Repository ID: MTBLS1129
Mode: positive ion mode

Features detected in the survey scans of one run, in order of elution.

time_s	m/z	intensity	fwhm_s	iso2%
19	204.134	1.7e4	1	-
19	342.102	1.2e4	1	-
19	261.157	7.3e3	1	-
19	320.222	6.0e3	1	-
19	309.167	2.1e4	2	-
19	521.074	5.2e4	1	-
19	521.239	3.3e4	1	-
19	421.136	2.2e4	1	-
19	169.094	2.1e4	2	-
19	389.022	1.0e4	1	-
20	343.029	4.3e4	1	-
20	407.091	4.0e4	2	-
20	420.972	3.8e4	1	-
20	189.161	3.7e4	2	-
20	375.143	3.5e4	1	-
20	575.182	2.9e4	1	-
20	477.078	2.7e4	1	-
20	542.906	1.6e4	1	-
20	643.002	1.4e4	1	-
20	178.058	1.2e4	2	-
20	200.042	1.1e4	1	-
20	556.950	8.9e3	1	-
20	304.899	6.9e3	1	-
20	291.014	5.2e4	1	-
20	290.850	4.7e4	1	-
20	594.919	4.0e4	1	-
20	190.913	3.3e4	1	-
20	510.957	2.8e4	1	-
20	503.086	2.6e4	1	-
20	419.123	2.3e4	1	-
20	626.867	2.3e4	1	-
20	219.083	2.2e4	1	-
20	578.946	2.1e4	1	-
20	233.990	2.0e4	2	-
20	435.097	1.9e4	1	-
20	442.969	1.8e4	1	-
20	387.010	1.8e4	1	-
20	484.043	1.5e4	1	-
20	402.985	2.5e4	1	-
20	196.049	2.4e4	1	-
